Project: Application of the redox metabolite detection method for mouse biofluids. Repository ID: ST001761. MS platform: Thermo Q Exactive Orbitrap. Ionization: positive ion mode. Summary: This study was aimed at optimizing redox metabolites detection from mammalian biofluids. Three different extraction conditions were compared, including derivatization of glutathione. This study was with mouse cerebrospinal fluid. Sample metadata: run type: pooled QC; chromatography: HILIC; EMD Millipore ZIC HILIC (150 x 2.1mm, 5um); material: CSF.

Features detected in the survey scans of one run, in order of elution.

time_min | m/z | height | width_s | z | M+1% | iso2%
9.22 | 185.117 | 3.6e4 | 15 | - | - | -
9.24 | 147.056 | 1.0e5 | 9 | - | - | -
9.24 | 130.033 | 9.4e4 | 9 | - | - | -
9.24 | 85.052 | 8.7e4 | 16 | - | - | -
9.24 | 580.044 | 7.6e4 | 10 | - | - | -
9.24 | 297.039 | 7.5e4 | 15 | - | - | -
9.24 | 233.174 | 6.3e4 | 61 | - | - | -
9.24 | 251.046 | 4.8e4 | 15 | - | - | -
9.24 | 73.076 | 4.6e4 | 12 | - | - | -
9.24 | 432.044 | 4.4e4 | 16 | - | - | -
9.24 | 556.441 | 4.0e4 | 55 | - | - | -
9.24 | 225.196 | 3.5e4 | 54 | - | - | -
9.27 | 112.039 | 1.0e5 | 19 | - | - | -
9.27 | 172.080 | 7.3e4 | 19 | - | - | -
9.27 | 457.157 | 7.1e4 | 18 | - | - | -
9.27 | 280.162 | 5.6e4 | 49 | - | - | -
9.27 | 102.074 | 4.8e4 | 15 | - | - | -
9.27 | 253.179 | 4.7e4 | 71 | - | - | -
9.27 | 305.268 | 4.4e4 | 15 | - | - | -
9.27 | 614.482 | 4.1e4 | 42 | - | - | -
9.27 | 118.050 | 3.9e4 | 10 | - | - | -
9.29 | 133.061 | 9.5e4 | 16 | - | - | -
9.29 | 130.091 | 8.8e4 | 18 | - | - | -
9.29 | 147.097 | 8.6e4 | 12 | - | - | -
9.29 | 147.058 | 8.2e4 | 15 | - | - | -
9.29 | 98.984 | 7.8e4 | 118 | - | - | -
9.29 | 130.067 | 7.3e4 | 10 | - | - | -
9.29 | 130.035 | 6.1e4 | 13 | - | - | -
9.29 | 235.969 | 5.3e4 | 15 | - | - | -
9.29 | 471.105 | 4.9e4 | 51 | - | - | -
9.29 | 115.112 | 4.3e4 | 64 | - | - | -
9.29 | 168.149 | 4.2e4 | 19 | - | - | -
9.29 | 140.107 | 2.8e4 | 21 | - | - | -
9.32 | 315.127 | 1.0e5 | 9 | - | - | -
9.32 | 405.020 | 1.0e5 | 15 | - | - | -
9.32 | 358.980 | 7.8e4 | 89 | - | - | -
9.32 | 345.077 | 7.2e4 | 16 | - | - | -
9.32 | 444.332 | 6.1e4 | 89 | - | - | -
9.32 | 146.093 | 5.9e4 | 13 | - | - | -
9.32 | 708.487 | 5.3e4 | 41 | - | - | -
9.32 | 124.112 | 5.3e4 | 10 | - | - | -
9.32 | 380.337 | 5.1e4 | 45 | - | - | -
9.32 | 142.134 | 4.3e4 | 52 | - | - | -
9.32 | 240.096 | 4.2e4 | 27 | - | - | -
9.32 | 327.253 | 4.2e4 | 106 | - | - | -
9.32 | 178.131 | 3.2e4 | 27 | - | - | -
9.34 | 120.044 | 9.8e4 | 22 | - | - | -
9.34 | 189.123 | 8.5e4 | 18 | - | - | -
9.34 | 261.144 | 8.1e4 | 13 | - | - | -
9.34 | 190.119 | 8.1e4 | 16 | - | - | -
9.34 | 366.064 | 7.8e4 | 6 | - | - | -
9.34 | 374.062 | 6.3e4 | 81 | - | - | -
9.34 | 117.102 | 5.3e4 | 76 | - | - | -
9.34 | 156.138 | 5.0e4 | 144 | - | - | -
9.34 | 360.977 | 4.7e4 | 45 | - | - | -
9.34 | 177.091 | 4.5e4 | 27 | - | - | -
9.34 | 106.086 | 4.3e4 | 46 | - | - | -
9.34 | 179.064 | 4.3e4 | 58 | - | - | -
9.34 | 139.112 | 4.0e4 | 52 | - | - | -
9.34 | 124.039 | 3.8e4 | 49 | - | - | -
9.34 | 339.103 | 3.8e4 | 16 | - | - | -
9.34 | 121.040 | 3.7e4 | 48 | - | - | -
9.34 | 125.096 | 3.1e4 | 44 | - | - | -
9.34 | 389.054 | 3.0e4 | 7 | - | - | -
9.34 | 291.253 | 2.7e4 | 13 | - | - | -
9.37 | 397.022 | 1.1e5 | 19 | - | - | -
9.37 | 418.009 | 5.6e4 | 12 | - | - | -
9.37 | 82.014 | 4.3e4 | 57 | - | - | -
9.37 | 589.032 | 3.6e4 | 9 | - | - | -
9.37 | 183.102 | 3.3e4 | 27 | - | - | -
9.37 | 760.219 | 3.3e4 | 12 | - | - | -
9.37 | 617.029 | 2.7e4 | 12 | - | - | -
9.37 | 325.112 | 2.7e4 | 12 | - | - | -
9.39 | 155.043 | 5.5e4 | 21 | - | - | -
9.39 | 289.079 | 4.1e4 | 15 | - | - | -
9.39 | 301.998 | 3.9e4 | 9 | - | - | -
9.39 | 289.273 | 3.8e4 | 44 | - | - | -
9.39 | 103.956 | 3.6e4 | 15 | - | - | -
9.39 | 128.071 | 3.2e4 | 39 | - | - | -
9.39 | 185.165 | 2.8e4 | 23 | - | - | -
9.42 | 236.977 | 8.5e4 | 21 | - | - | -
9.42 | 139.018 | 6.7e4 | 19 | - | - | -
9.42 | 150.128 | 5.6e4 | 45 | - | - | -
9.42 | 400.305 | 3.8e4 | 61 | - | - | -
9.42 | 434.004 | 3.2e4 | 7 | - | - | -
9.42 | 277.179 | 2.5e4 | 40 | - | - | -
9.42 | 193.054 | 2.3e4 | 9 | - | - | -
9.44 | 413.000 | 1.1e5 | 15 | - | - | -
9.44 | 415.211 | 4.9e4 | 122 | - | - | -
9.44 | 230.140 | 4.4e4 | 47 | - | - | -
9.44 | 123.117 | 3.7e4 | 36 | - | - | -
9.44 | 398.982 | 3.6e4 | 9 | - | - | -
9.44 | 610.983 | 3.4e4 | 12 | - | - | -
9.44 | 612.181 | 3.2e4 | 44 | - | - | -
9.47 | 278.124 | 7.0e4 | 27 | - | - | -
9.47 | 449.366 | 5.8e4 | 68 | - | - | -
9.47 | 136.061 | 5.4e4 | 33 | - | - | -
9.47 | 312.167 | 4.4e4 | 48 | - | - | -
9.47 | 140.118 | 4.0e4 | 52 | - | - | -
9.47 | 621.439 | 3.7e4 | 30 | - | - | -
9.47 | 512.415 | 3.7e4 | 94 | - | - | -
9.47 | 361.085 | 3.4e4 | 6 | - | - | -
9.47 | 191.111 | 3.0e4 | 50 | - | - | -
9.47 | 191.128 | 2.7e4 | 49 | - | - | -
9.47 | 546.463 | 2.7e4 | 15 | - | - | -
9.49 | 435.012 | 1.1e5 | 20 | - | - | -
9.49 | 213.048 | 8.3e4 | 18 | - | - | -
9.49 | 132.102 | 4.7e4 | 96 | - | - | -
9.49 | 364.136 | 3.5e4 | 52 | - | - | -
9.49 | 577.413 | 3.1e4 | 30 | - | - | -
9.49 | 432.238 | 2.9e4 | 18 | - | - | -
9.52 | 113.964 | 2.8e4 | 17 | - | - | -
9.52 | 354.284 | 2.5e4 | 8 | - | - | -
9.52 | 73.076 | 2.2e4 | 8 | - | - | -
9.54 | 242.985 | 7.2e4 | 18 | - | - | -
9.54 | 153.139 | 2.4e4 | 29 | - | - | -
9.57 | 384.115 | 7.7e4 | 15 | - | - | -
9.57 | 131.118 | 5.5e4 | 102 | - | - | -
9.57 | 200.201 | 2.9e4 | 29 | - | - | -
9.57 | 358.201 | 2.5e4 | 32 | - | - | -
9.57 | 214.253 | 2.4e4 | 23 | - | - | -
9.59 | 476.394 | 1.1e5 | 87 | - | - | -
9.59 | 261.071 | 9.5e4 | 15 | - | - | -
9.59 | 472.339 | 6.6e4 | 95 | - | - | -
9.59 | 437.345 | 6.4e4 | 84 | - | - | -
9.59 | 372.065 | 6.3e4 | 87 | - | - | -
9.59 | 200.165 | 5.1e4 | 136 | - | - | -
9.59 | 460.269 | 4.5e4 | 99 | - | - | -
9.59 | 431.384 | 3.8e4 | 48 | - | - | -
9.59 | 493.408 | 3.6e4 | 69 | - | - | -
9.59 | 198.113 | 3.3e4 | 68 | - | - | -
9.59 | 181.008 | 2.9e4 | 26 | - | - | -
9.59 | 283.053 | 2.8e4 | 9 | - | - | -
9.59 | 126.055 | 2.7e4 | 31 | - | - | -
9.59 | 118.123 | 2.5e4 | 14 | - | - | -
9.59 | 143.154 | 2.0e4 | 9 | - | - | -
9.62 | 151.112 | 4.3e4 | 72 | - | - | -
9.62 | 277.994 | 4.0e4 | 20 | - | - | -
9.62 | 178.123 | 3.6e4 | 68 | - | - | -
9.62 | 177.055 | 3.5e4 | 45 | - | - | -
9.62 | 188.129 | 3.2e4 | 35 | - | - | -
9.62 | 127.123 | 3.1e4 | 42 | - | - | -
9.62 | 143.107 | 3.0e4 | 41 | - | - | -
9.62 | 521.381 | 2.9e4 | 27 | - | - | -
9.62 | 115.075 | 2.8e4 | 36 | - | - | -
9.62 | 229.022 | 2.5e4 | 8 | - | - | -
9.64 | 249.096 | 8.2e4 | 14 | - | - | -
9.64 | 350.071 | 3.9e4 | 18 | - | - | -
9.64 | 248.017 | 3.9e4 | 23 | - | - | -
9.64 | 202.069 | 3.7e4 | 17 | - | - | -
9.64 | 278.269 | 3.2e4 | 38 | - | - | -
9.64 | 493.350 | 3.2e4 | 26 | - | - | -
9.64 | 210.087 | 2.9e4 | 6 | - | - | -
9.64 | 205.017 | 2.8e4 | 47 | - | - | -
9.64 | 329.061 | 2.5e4 | 14 | - | - | -
9.67 | 117.139 | 4.7e4 | 46 | - | - | -
9.67 | 176.056 | 3.3e4 | 14 | - | - | -
9.67 | 266.123 | 2.7e4 | 8 | - | - | -
9.67 | 247.227 | 2.6e4 | 20 | - | - | -
9.67 | 112.076 | 2.4e4 | 17 | - | - | -
9.67 | 457.158 | 2.2e4 | 14 | - | - | -
9.69 | 110.057 | 1.1e5 | 17 | - | - | -
9.69 | 250.051 | 8.0e4 | 21 | - | - | -
9.69 | 145.170 | 7.0e4 | 89 | - | - | -
9.69 | 150.014 | 6.6e4 | 14 | - | - | -
9.69 | 146.165 | 5.6e4 | 35 | - | - | -
9.69 | 198.038 | 5.3e4 | 15 | - | - | -
9.69 | 261.121 | 4.7e4 | 23 | - | - | -
9.69 | 122.096 | 3.6e4 | 67 | - | - | -
9.69 | 217.107 | 3.2e4 | 35 | - | - | -
9.69 | 220.019 | 3.0e4 | 9 | - | - | -
9.69 | 74.060 | 2.7e4 | 27 | - | - | -
9.69 | 169.170 | 2.6e4 | 23 | - | - | -
9.69 | 89.107 | 2.5e4 | 26 | - | - | -
9.69 | 112.039 | 2.5e4 | 14 | - | - | -
9.72 | 230.006 | 5.5e4 | 20 | - | - | -
9.72 | 557.246 | 4.0e4 | 26 | - | - | -
9.72 | 318.079 | 3.1e4 | 26 | - | - | -
9.72 | 88.039 | 2.8e4 | 11 | - | - | -
9.72 | 144.927 | 2.7e4 | 12 | - | - | -
9.72 | 99.055 | 2.4e4 | 23 | - | - | -
9.72 | 137.107 | 2.1e4 | 11 | - | - | -
9.74 | 263.073 | 8.3e4 | 20 | - | - | -
9.74 | 153.071 | 4.1e4 | 11 | - | - | -
9.74 | 141.091 | 3.4e4 | 57 | - | - | -
9.74 | 185.117 | 3.1e4 | 29 | - | - | -
9.77 | 139.018 | 1.0e5 | 48 | - | - | -
9.77 | 424.363 | 5.7e4 | 71 | - | - | -
9.77 | 336.310 | 4.5e4 | 68 | - | - | -
9.77 | 570.457 | 4.0e4 | 59 | - | - | -
9.77 | 304.064 | 3.8e4 | 21 | - | - | -
9.77 | 138.103 | 3.8e4 | 46 | - | - | -
9.77 | 518.432 | 3.7e4 | 40 | - | - | -
9.77 | 166.107 | 3.6e4 | 47 | - | - | -
9.77 | 535.265 | 3.2e4 | 29 | - | - | -
9.77 | 139.075 | 3.1e4 | 29 | - | - | -
9.77 | 408.368 | 3.0e4 | 30 | - | - | -
9.77 | 400.254 | 2.9e4 | 23 | - | - | -
9.77 | 258.980 | 2.8e4 | 17 | - | - | -
9.77 | 354.285 | 2.6e4 | 17 | - | - | -
9.77 | 210.112 | 2.5e4 | 14 | - | - | -
9.77 | 104.107 | 2.5e4 | 20 | - | - | -
9.77 | 129.139 | 2.3e4 | 27 | - | - | -
9.77 | 221.139 | 2.1e4 | 14 | - | - | -
9.79 | 170.129 | 7.8e4 | 49 | - | - | -
9.79 | 435.300 | 7.3e4 | 91 | - | - | -
9.79 | 184.181 | 7.0e4 | 87 | - | - | -
9.79 | 141.139 | 6.0e4 | 85 | - | - | -
9.79 | 488.300 | 5.9e4 | 116 | - | - | -
9.79 | 505.069 | 5.7e4 | 12 | - | - | -
9.79 | 476.322 | 4.9e4 | 34 | - | - | -
9.79 | 468.389 | 4.8e4 | 62 | - | - | -
9.79 | 183.019 | 4.1e4 | 12 | - | - | -
9.79 | 155.154 | 3.5e4 | 36 | - | - | -
9.79 | 159.157 | 3.0e4 | 20 | - | - | -
9.79 | 226.159 | 3.0e4 | 80 | - | - | -
9.79 | 321.054 | 2.8e4 | 15 | - | - | -
9.79 | 308.279 | 2.8e4 | 21 | - | - | -
9.79 | 221.111 | 2.8e4 | 9 | - | - | -
9.79 | 109.076 | 2.8e4 | 11 | - | - | -
9.79 | 384.253 | 2.7e4 | 23 | - | - | -
9.79 | 278.012 | 2.7e4 | 17 | - | - | -
9.79 | 141.066 | 2.6e4 | 23 | - | - | -
9.79 | 326.146 | 2.6e4 | 17 | - | - | -
9.79 | 238.180 | 2.5e4 | 33 | - | - | -
9.79 | 444.404 | 2.5e4 | 11 | - | - | -
9.79 | 278.248 | 2.5e4 | 17 | - | - | -
9.79 | 220.133 | 2.4e4 | 20 | - | - | -
9.79 | 122.060 | 2.1e4 | 14 | - | - | -
9.79 | 473.102 | 2.0e4 | 12 | - | - | -
9.79 | 120.044 | 1.9e4 | 8 | - | - | -
9.82 | 222.097 | 3.6e4 | 24 | - | - | -
9.82 | 125.038 | 3.5e4 | 57 | - | - | -
9.82 | 508.073 | 2.9e4 | 8 | - | - | -
9.82 | 126.066 | 2.8e4 | 9 | - | - | -
9.82 | 164.128 | 2.8e4 | 40 | - | - | -
9.82 | 126.128 | 2.7e4 | 14 | - | - | -
9.82 | 173.154 | 2.3e4 | 27 | - | - | -
9.84 | 252.159 | 3.5e4 | 41 | - | - | -
9.84 | 168.138 | 3.5e4 | 59 | - | - | -
9.84 | 293.989 | 3.2e4 | 17 | - | - | -
9.84 | 169.086 | 2.5e4 | 20 | - | - | -
9.87 | 196.980 | 7.8e4 | 28 | - | - | -
9.87 | 214.059 | 7.1e4 | 15 | - | - | -
9.87 | 287.221 | 3.2e4 | 36 | - | - | -
9.87 | 159.100 | 3.1e4 | 13 | - | - | -
9.87 | 124.041 | 2.7e4 | 17 | - | - | -
9.87 | 185.165 | 2.6e4 | 9 | - | - | -
9.87 | 167.082 | 2.6e4 | 17 | - | - | -
9.87 | 251.047 | 2.4e4 | 22 | - | - | -
9.87 | 190.972 | 2.4e4 | 17 | - | - | -
9.87 | 432.238 | 2.3e4 | 11 | - | - | -
9.89 | 182.165 | 8.0e4 | 81 | - | - | -
9.89 | 193.008 | 7.8e4 | 52 | - | - | -
9.89 | 465.377 | 5.8e4 | 92 | - | - | -
9.89 | 169.134 | 5.8e4 | 52 | - | - | -
9.89 | 599.996 | 4.5e4 | 22 | - | - | -
9.89 | 143.040 | 3.5e4 | 49 | - | - | -
9.89 | 158.118 | 2.8e4 | 30 | - | - | -
9.89 | 142.086 | 2.8e4 | 35 | - | - | -
9.89 | 172.141 | 2.2e4 | 15 | - | - | -
9.92 | 321.092 | 9.9e4 | 20 | - | - | -
9.92 | 473.189 | 5.8e4 | 13 | - | - | -
9.92 | 113.071 | 4.9e4 | 16 | - | - | -
9.92 | 116.071 | 3.5e4 | 19 | - | - | -
9.92 | 235.154 | 2.6e4 | 10 | - | - | -
9.92 | 92.046 | 2.6e4 | 6 | - | - | -
9.92 | 212.212 | 1.9e4 | 15 | - | - | -
9.94 | 546.463 | 3.2e4 | 6 | - | - | -
9.94 | 309.227 | 3.2e4 | 38 | - | - | -
9.94 | 183.102 | 2.5e4 | 9 | - | - | -
9.97 | 195.003 | 5.9e4 | 10 | - | - | -
9.97 | 173.021 | 5.3e4 | 13 | - | - | -
9.97 | 308.279 | 2.9e4 | 11 | - | - | -
9.99 | 140.126 | 5.4e4 | 73 | - | - | -
9.99 | 683.025 | 4.4e4 | 32 | - | - | -
9.99 | 407.017 | 3.6e4 | 27 | - | - | -
9.99 | 207.061 | 2.7e4 | 13 | - | - | -
10.03 | 342.139 | 9.2e4 | 9 | - | - | -
10.03 | 626.031 | 8.1e4 | 18 | - | - | -
10.03 | 126.103 | 7.2e4 | 90 | - | - | -
10.03 | 110.071 | 5.0e4 | 21 | - | - | -
10.03 | 228.018 | 4.0e4 | 34 | - | - | -
10.03 | 245.113 | 4.0e4 | 15 | - | - | -
10.03 | 129.066 | 3.5e4 | 12 | - | - | -
10.03 | 185.092 | 3.1e4 | 7 | - | - | -
10.03 | 109.101 | 2.9e4 | 15 | - | - | -
10.07 | 385.022 | 9.9e4 | 26 | - | - | -
10.07 | 223.119 | 9.7e4 | 17 | - | - | -
10.07 | 367.012 | 8.0e4 | 32 | - | - | -
10.07 | 270.982 | 6.4e4 | 37 | - | - | -
10.07 | 677.008 | 3.4e4 | 13 | - | - | -
10.07 | 588.446 | 2.7e4 | 38 | - | - | -
10.10 | 251.034 | 8.0e4 | 34 | - | - | -
10.10 | 401.000 | 7.9e4 | 29 | - | - | -
10.10 | 600.519 | 5.1e4 | 76 | - | - | -
10.10 | 487.028 | 4.7e4 | 24 | - | - | -
10.10 | 602.955 | 4.3e4 | 24 | - | - | -
10.10 | 661.031 | 4.1e4 | 15 | - | - | -
10.10 | 332.045 | 3.7e4 | 17 | - | - | -
10.10 | 423.008 | 3.7e4 | 20 | - | - | -
10.10 | 154.086 | 2.7e4 | 11 | - | - | -
10.10 | 153.102 | 2.5e4 | 11 | - | - | -
10.10 | 124.041 | 2.0e4 | 13 | - | - | -
10.14 | 256.030 | 8.9e4 | 25 | - | - | -
10.14 | 298.101 | 8.2e4 | 13 | - | - | -
10.14 | 216.014 | 7.6e4 | 11 | - | - | -
10.14 | 234.025 | 6.5e4 | 9 | - | - | -
10.14 | 188.053 | 4.9e4 | 25 | - | - | -
10.14 | 149.064 | 3.3e4 | 20 | - | - | -
10.14 | 205.082 | 2.9e4 | 11 | - | - | -
10.14 | 115.112 | 2.7e4 | 17 | - | - | -
10.14 | 209.077 | 2.2e4 | 9 | - | - | -
10.18 | 235.056 | 1.0e5 | 40 | - | - | -
10.18 | 382.989 | 7.8e4 | 33 | - | - | -
10.18 | 320.108 | 7.4e4 | 15 | - | - | -
10.18 | 256.102 | 7.0e4 | 15 | - | - | -
10.18 | 463.001 | 5.5e4 | 23 | - | - | -
10.18 | 101.107 | 4.6e4 | 9 | - | - | -
10.18 | 269.044 | 4.3e4 | 37 | - | - | -
10.18 | 340.267 | 4.1e4 | 163 | - | - | -
10.18 | 272.007 | 3.8e4 | 26 | - | - | -
10.18 | 253.067 | 3.6e4 | 31 | - | - | -
10.18 | 114.066 | 3.5e4 | 26 | - | - | -
10.18 | 701.035 | 3.4e4 | 26 | - | - | -
10.18 | 168.123 | 3.0e4 | 11 | - | - | -
10.18 | 447.023 | 2.8e4 | 15 | - | - | -
10.18 | 342.997 | 2.2e4 | 11 | - | - | -
10.21 | 441.019 | 6.8e4 | 23 | - | - | -
10.21 | 481.011 | 5.6e4 | 23 | - | - | -
10.21 | 459.029 | 5.5e4 | 17 | - | - | -
10.21 | 150.128 | 4.5e4 | 33 | - | - | -
10.21 | 297.057 | 4.5e4 | 90 | - | - | -
10.21 | 312.228 | 3.9e4 | 23 | - | - | -
10.21 | 186.185 | 3.9e4 | 26 | - | - | -
10.21 | 388.181 | 3.8e4 | 27 | - | - | -
10.21 | 169.122 | 3.6e4 | 51 | - | - | -
10.21 | 452.010 | 3.6e4 | 17 | - | - | -
10.21 | 444.990 | 3.4e4 | 24 | - | - | -
10.21 | 274.040 | 3.2e4 | 17 | - | - | -
10.21 | 379.018 | 2.9e4 | 9 | - | - | -
10.21 | 144.066 | 2.4e4 | 11 | - | - | -
10.25 | 231.011 | 5.2e4 | 13 | - | - | -
10.25 | 275.087 | 4.3e4 | 40 | - | - | -
10.25 | 211.019 | 3.9e4 | 37 | - | - | -
10.25 | 230.140 | 3.7e4 | 44 | - | - | -
10.25 | 265.179 | 3.7e4 | 39 | - | - | -
10.25 | 123.117 | 3.6e4 | 72 | - | - | -
10.25 | 188.129 | 3.3e4 | 20 | - | - | -
10.25 | 180.087 | 3.1e4 | 13 | - | - | -
10.25 | 327.078 | 2.9e4 | 15 | - | - | -
10.25 | 200.201 | 2.7e4 | 9 | - | - | -
10.29 | 253.103 | 6.0e4 | 26 | - | - | -
10.29 | 118.069 | 3.0e4 | 33 | - | - | -
10.29 | 535.265 | 2.7e4 | 11 | - | - | -
10.29 | 308.279 | 2.4e4 | 13 | - | - | -
10.29 | 159.157 | 2.4e4 | 11 | - | - | -
10.32 | 209.003 | 6.5e4 | 17 | - | - | -
10.32 | 580.322 | 5.4e4 | 89 | - | - | -
10.32 | 131.118 | 3.9e4 | 22 | - | - | -
10.32 | 381.079 | 3.8e4 | 20 | - | - | -
10.32 | 106.086 | 3.0e4 | 22 | - | - | -
10.36 | 130.086 | 4.4e4 | 147 | - | - | -
10.36 | 265.103 | 4.4e4 | 20 | - | - | -
10.36 | 274.975 | 4.2e4 | 13 | - | - | -
10.36 | 389.080 | 4.0e4 | 11 | - | - | -
10.36 | 175.083 | 3.9e4 | 11 | - | - | -
10.36 | 235.092 | 3.7e4 | 13 | - | - | -
10.36 | 112.039 | 3.5e4 | 20 | - | - | -
10.36 | 357.283 | 3.4e4 | 46 | - | - | -
10.36 | 169.122 | 2.9e4 | 28 | - | - | -
10.36 | 235.154 | 2.5e4 | 18 | - | - | -
10.40 | 350.071 | 6.2e4 | 28 | - | - | -
10.40 | 213.048 | 5.8e4 | 24 | - | - | -
10.40 | 381.051 | 5.3e4 | 17 | - | - | -
10.40 | 251.041 | 5.3e4 | 13 | - | - | -
10.40 | 759.220 | 3.6e4 | 13 | - | - | -
10.40 | 230.066 | 3.3e4 | 9 | - | - | -
10.40 | 248.042 | 3.2e4 | 9 | - | - | -
10.40 | 101.071 | 3.1e4 | 20 | - | - | -
10.40 | 520.436 | 3.1e4 | 20 | - | - | -
10.40 | 142.134 | 2.8e4 | 15 | - | - | -
10.40 | 237.170 | 2.8e4 | 15 | - | - | -
10.40 | 287.001 | 2.8e4 | 13 | - | - | -
10.40 | 241.031 | 2.7e4 | 9 | - | - | -
10.40 | 278.269 | 2.7e4 | 15 | - | - | -
10.40 | 158.118 | 2.7e4 | 28 | - | - | -
10.40 | 154.086 | 2.5e4 | 22 | - | - | -
10.40 | 362.211 | 2.3e4 | 13 | - | - | -
10.43 | 139.018 | 1.0e5 | 20 | - | - | -
10.43 | 185.092 | 4.0e4 | 31 | - | - | -
10.43 | 140.118 | 4.0e4 | 35 | - | - | -
10.43 | 299.121 | 3.9e4 | 9 | - | - | -
10.43 | 312.228 | 3.6e4 | 18 | - | - | -
10.43 | 293.989 | 3.5e4 | 22 | - | - | -
10.43 | 305.268 | 3.5e4 | 26 | - | - | -
10.43 | 107.070 | 3.3e4 | 9 | - | - | -
10.43 | 570.457 | 3.2e4 | 28 | - | - | -
10.43 | 111.055 | 3.2e4 | 9 | - | - | -
10.43 | 364.136 | 3.1e4 | 26 | - | - | -
